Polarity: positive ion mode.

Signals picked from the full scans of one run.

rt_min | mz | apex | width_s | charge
5.29 | 590.081 | 3.0e1 | 5 | -
5.29 | 500.217 | 4.1e0 | 3 | -
5.30 | 629.094 | 8.1e0 | 3 | -
5.30 | 184.991 | 6.4e0 | 4 | -
5.30 | 117.937 | 6.1e0 | 4 | -
5.31 | 829.171 | 3.7e1 | 3 | -
5.31 | 757.202 | 2.3e1 | 4 | -
5.31 | 605.085 | 1.9e1 | 4 | -
5.31 | 465.119 | 6.1e0 | 4 | -
5.31 | 773.201 | 4.1e0 | 3 | -
5.34 | 112.516 | 8.3e0 | 4 | -
5.34 | 202.954 | 5.1e0 | 3 | -
5.35 | 124.961 | 4.1e0 | 3 | -
5.36 | 112.020 | 2.5e1 | 5 | -
5.36 | 114.974 | 1.4e1 | 8 | -
5.37 | 182.982 | 1.4e1 | 6 | -
5.40 | 836.284 | 1.0e1 | 4 | -
5.40 | 102.014 | 9.1e0 | 4 | -
5.40 | 169.979 | 2.2e1 | 8 | -
5.40 | 867.230 | 6.1e0 | 5 | -
5.41 | 158.005 | 1.8e1 | 10 | -
5.43 | 154.986 | 1.5e1 | 4 | -
5.43 | 117.962 | 8.3e0 | 7 | -
5.44 | 111.522 | 7.1e0 | 5 | -
5.45 | 111.986 | 2.3e1 | 16 | -
5.45 | 111.981 | 1.8e1 | 7 | -
5.45 | 112.958 | 1.2e1 | 3 | -
5.46 | 110.021 | 1.5e1 | 6 | -
5.47 | 100.510 | 1.9e1 | 6 | -
5.47 | 149.954 | 4.6e0 | 8 | -
5.47 | 711.226 | 4.1e0 | 3 | -
5.51 | 111.516 | 8.0e0 | 4 | -
5.51 | 199.993 | 6.4e0 | 5 | -
5.51 | 149.958 | 9.3e0 | 3 | -
5.52 | 158.001 | 2.0e1 | 6 | -
5.52 | 755.258 | 1.8e1 | 3 | -
5.52 | 879.270 | 3.0e0 | 4 | -
5.53 | 110.019 | 1.6e1 | 6 | -
5.53 | 742.139 | 7.5e0 | 4 | -
5.53 | 546.025 | 6.1e0 | 4 | -
